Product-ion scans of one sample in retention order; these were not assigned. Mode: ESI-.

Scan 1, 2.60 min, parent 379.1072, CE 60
LARGE, over 33% | 79.9560
MEDIUM, 8 to 33% | 61.9865 / 76.9687 / 80.9637
SMALL, up to 8% | 56.9405 / 147.8222 / 318.6818 / 335.2196

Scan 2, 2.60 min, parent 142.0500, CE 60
LARGE, over 33% | 51.8013 / 53.3423 / 68.6012 / 92.3410 / 96.4146 / 98.9934

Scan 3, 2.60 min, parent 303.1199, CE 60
LARGE, over 33% | 79.9559 / 80.9636
MEDIUM, 8 to 33% | 61.9871 / 96.0072 / 209.8130 / 215.8159 / 235.0902

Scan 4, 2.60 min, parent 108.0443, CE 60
LARGE, over 33% | 51.0296 / 51.2095 / 53.1774 / 54.1643 / 64.2790 / 81.0954 / 93.5530

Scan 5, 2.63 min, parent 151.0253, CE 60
LARGE, over 33% | 108.0190
MEDIUM, 8 to 33% | 65.9970 / 93.8844
SMALL, up to 8% | 55.9727

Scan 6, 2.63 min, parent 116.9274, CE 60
LARGE, over 33% | 99.9245
MEDIUM, 8 to 33% | 116.9273
SMALL, up to 8% | 73.0281 / 100.9247

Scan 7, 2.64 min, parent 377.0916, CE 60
LARGE, over 33% | 80.9637
MEDIUM, 8 to 33% | 79.9560

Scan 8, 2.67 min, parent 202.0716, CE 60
LARGE, over 33% | 79.9559 / 94.0560 / 98.0232 / 102.0543 / 129.1196 / 159.1448

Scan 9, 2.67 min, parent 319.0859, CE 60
LARGE, over 33% | 79.9560 / 80.9638
SMALL, up to 8% | 61.9868

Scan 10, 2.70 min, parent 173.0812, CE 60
LARGE, over 33% | 54.3349 / 57.0330 / 92.3426 / 97.3898 / 99.9244 / 122.0422 / 166.7402

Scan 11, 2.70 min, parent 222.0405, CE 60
LARGE, over 33% | 91.0175 / 132.0445 / 160.0392
MEDIUM, 8 to 33% | 65.0019 / 80.9635 / 104.0492 / 107.0363 / 108.0441 / 117.0330 / 131.0364
SMALL, up to 8% | 79.9557

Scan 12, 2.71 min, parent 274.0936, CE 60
LARGE, over 33% | 58.0283 / 79.9558 / 80.9638 / 89.0229
MEDIUM, 8 to 33% | 58.9493 / 59.0126 / 62.9351

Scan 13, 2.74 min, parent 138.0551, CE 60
LARGE, over 33% | 52.4887 / 54.2926 / 63.7414 / 67.1507 / 92.3416 / 110.7759 / 112.9169

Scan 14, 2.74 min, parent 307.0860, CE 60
LARGE, over 33% | 79.9560 / 80.9637
SMALL, up to 8% | 57.0330 / 61.9869 / 87.9236

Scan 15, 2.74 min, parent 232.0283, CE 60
LARGE, over 33% | 66.0335 / 79.9560 / 80.9636 / 94.0283
MEDIUM, 8 to 33% | 59.0123 / 82.0283 / 85.0280 / 99.9244 / 124.0393 / 148.1442

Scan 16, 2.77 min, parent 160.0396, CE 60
LARGE, over 33% | 61.9869
SMALL, up to 8% | 57.0329 / 64.0263 / 131.0363

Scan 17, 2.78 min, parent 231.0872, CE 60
LARGE, over 33% | 79.9560 / 85.0279
MEDIUM, 8 to 33% | 59.0124 / 66.0336 / 80.9637 / 94.0285 / 99.9242 / 108.0437 / 124.0390 / 176.8436

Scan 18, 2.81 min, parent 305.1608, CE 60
LARGE, over 33% | 79.9559 / 80.9638
MEDIUM, 8 to 33% | 59.0123 / 131.0366 / 132.0441 / 147.0316 / 160.0392
SMALL, up to 8% | 52.9224 / 107.8824 / 280.1418

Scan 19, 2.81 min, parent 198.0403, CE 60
LARGE, over 33% | 82.0285
MEDIUM, 8 to 33% | 61.9870 / 81.0205

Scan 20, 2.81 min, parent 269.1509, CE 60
LARGE, over 33% | 58.0285 / 66.0333 / 79.9560 / 80.9636 / 93.0523 / 96.9587 / 163.9891

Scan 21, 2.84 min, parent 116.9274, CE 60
LARGE, over 33% | 99.9245
MEDIUM, 8 to 33% | 100.9246 / 116.9273

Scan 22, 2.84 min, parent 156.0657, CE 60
LARGE, over 33% | 61.9870 / 69.9548 / 92.3439 / 102.4979
MEDIUM, 8 to 33% | 61.7393

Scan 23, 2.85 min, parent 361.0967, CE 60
LARGE, over 33% | 80.9637
MEDIUM, 8 to 33% | 61.9868 / 79.9558
SMALL, up to 8% | 110.9235

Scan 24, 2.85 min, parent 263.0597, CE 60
LARGE, over 33% | 79.9559 / 80.9638
MEDIUM, 8 to 33% | 76.9527 / 112.9694

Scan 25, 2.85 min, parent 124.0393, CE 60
LARGE, over 33% | 59.1564 / 77.1257 / 79.6393 / 86.9882 / 93.6218 / 99.3016 / 112.3827

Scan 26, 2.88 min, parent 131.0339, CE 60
LARGE, over 33% | 87.0438
MEDIUM, 8 to 33% | 67.6539 / 92.3412 / 108.2382
SMALL, up to 8% | 57.2244 / 59.0125

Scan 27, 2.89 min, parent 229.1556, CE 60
LARGE, over 33% | 55.8684 / 76.1800 / 79.9560 / 80.9638 / 104.3822 / 139.9760 / 150.7433

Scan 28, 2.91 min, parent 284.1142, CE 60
LARGE, over 33% | 79.9560 / 94.0285 / 96.9590 / 108.0440 / 138.0549
MEDIUM, 8 to 33% | 65.0659 / 66.0332 / 146.9065
SMALL, up to 8% | 188.1560

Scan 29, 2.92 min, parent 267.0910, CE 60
LARGE, over 33% | 79.9559 / 80.9636
SMALL, up to 8% | 52.0749 / 61.9870 / 125.8392 / 150.9825

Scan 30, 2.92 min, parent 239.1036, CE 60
LARGE, over 33% | 66.0334 / 101.9233
MEDIUM, 8 to 33% | 61.9868 / 79.9559 / 96.9586
SMALL, up to 8% | 61.8863

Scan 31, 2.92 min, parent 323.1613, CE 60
LARGE, over 33% | 79.9559 / 80.9638 / 96.9589 / 122.0471 / 123.0555 / 149.0709
MEDIUM, 8 to 33% | 58.9029 / 61.9868 / 108.0315 / 108.0440 / 119.9526 / 133.0398 / 258.7462

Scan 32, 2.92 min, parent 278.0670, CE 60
LARGE, over 33% | 79.9558 / 80.9637 / 131.0363 / 144.0439 / 160.0395 / 173.0475 / 174.0550
MEDIUM, 8 to 33% | 130.9158 / 132.0439 / 136.9171 / 145.0524 / 186.0567

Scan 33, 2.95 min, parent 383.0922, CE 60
LARGE, over 33% | 61.9869 / 79.9558 / 80.9638
MEDIUM, 8 to 33% | 68.2667 / 84.7344 / 91.2472 / 92.3419 / 112.4463 / 117.6488 / 119.3471 / 124.3336 / 182.7080

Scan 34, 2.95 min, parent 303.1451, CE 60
LARGE, over 33% | 79.9558 / 80.9638
MEDIUM, 8 to 33% | 59.0124
SMALL, up to 8% | 73.0322 / 93.9056 / 99.9236

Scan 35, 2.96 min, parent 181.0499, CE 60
LARGE, over 33% | 61.9869 / 87.9237 / 104.9266 / 134.0359
MEDIUM, 8 to 33% | 72.9916 / 92.9184 / 135.0431

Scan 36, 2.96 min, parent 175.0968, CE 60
LARGE, over 33% | 79.9558 / 118.9649
MEDIUM, 8 to 33% | 57.0332 / 90.0333 / 90.9702 / 137.0014 / 153.2027

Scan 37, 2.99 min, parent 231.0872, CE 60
LARGE, over 33% | 79.9558 / 80.9637 / 94.0649 / 99.9245
MEDIUM, 8 to 33% | 186.0366

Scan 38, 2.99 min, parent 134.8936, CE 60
LARGE, over 33% | 60.8244 / 76.7967 / 89.6858 / 92.0238 / 130.1752

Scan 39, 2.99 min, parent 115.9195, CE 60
LARGE, over 33% | 99.9244

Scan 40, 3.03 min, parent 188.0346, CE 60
LARGE, over 33% | 116.0492
MEDIUM, 8 to 33% | 61.9869 / 144.0444
SMALL, up to 8% | 117.0529

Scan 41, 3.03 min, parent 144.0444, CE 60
LARGE, over 33% | 116.0493 / 144.0443
SMALL, up to 8% | 117.0525

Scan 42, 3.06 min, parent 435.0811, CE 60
LARGE, over 33% | 147.0316 / 160.0395 / 162.0548
MEDIUM, 8 to 33% | 79.9558 / 96.9585 / 118.0287 / 120.0442 / 132.0444 / 134.0599 / 159.0315
SMALL, up to 8% | 62.8936 / 62.9270 / 68.9658 / 80.9638 / 106.8719 / 110.1261

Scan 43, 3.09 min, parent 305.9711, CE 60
LARGE, over 33% | 147.0315 / 160.0394
MEDIUM, 8 to 33% | 79.9560 / 80.9636 / 96.9586 / 118.0284 / 132.0442 / 134.0601 / 144.0443 / 162.0549 / 215.9746
SMALL, up to 8% | 131.0365 / 159.0317 / 161.0427 / 202.9670

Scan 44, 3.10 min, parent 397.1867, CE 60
LARGE, over 33% | 61.9868 / 79.9559
MEDIUM, 8 to 33% | 56.9161 / 80.9640 / 183.1568 / 189.1265 / 312.7906

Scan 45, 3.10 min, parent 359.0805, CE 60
LARGE, over 33% | 79.9560 / 80.9638
SMALL, up to 8% | 65.0863 / 155.0574 / 308.6632

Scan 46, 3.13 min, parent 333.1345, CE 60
LARGE, over 33% | 79.9558 / 80.9638 / 81.0331
MEDIUM, 8 to 33% | 95.0481 / 123.0438 / 144.0448
SMALL, up to 8% | 109.0274 / 169.1804

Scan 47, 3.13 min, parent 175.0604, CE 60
LARGE, over 33% | 85.0645 / 118.9647 / 132.0441
MEDIUM, 8 to 33% | 90.0335 / 91.0176

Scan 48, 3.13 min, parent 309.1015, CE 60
LARGE, over 33% | 79.9560 / 80.9637 / 96.9588
SMALL, up to 8% | 103.9191 / 132.0440 / 204.9316 / 206.8906

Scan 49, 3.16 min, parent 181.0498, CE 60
LARGE, over 33% | 59.0123 / 93.0331 / 95.0489 / 108.0440
MEDIUM, 8 to 33% | 63.9335 / 162.0118

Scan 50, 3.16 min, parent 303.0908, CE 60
LARGE, over 33% | 79.9559 / 80.9637
MEDIUM, 8 to 33% | 92.3400 / 92.3450
SMALL, up to 8% | 52.3386 / 57.2388 / 62.3615 / 63.8707 / 66.8699 / 75.3241 / 90.8061 / 160.0391 / 172.5522 / 271.4655 / 275.6885

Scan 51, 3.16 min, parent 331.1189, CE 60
LARGE, over 33% | 81.0331 / 122.0361
MEDIUM, 8 to 33% | 79.9557 / 80.9636 / 93.0332 / 109.0278 / 149.0591 / 160.0511 / 171.0803 / 173.0601
SMALL, up to 8% | 57.0332 / 147.0436 / 313.0804

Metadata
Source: Rattus norvegicus
Instrument: Thermo Q Exactive Orbitrap
Health: healthy control
Treatment: normal saline (control)
Material: feces
Sample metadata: duration: 2 weeks; chromatography: Reversed phase; ACQUITY UPLC HSS T3 (100 x 2.1mm, 1.8um); sample source: normal saline
Project: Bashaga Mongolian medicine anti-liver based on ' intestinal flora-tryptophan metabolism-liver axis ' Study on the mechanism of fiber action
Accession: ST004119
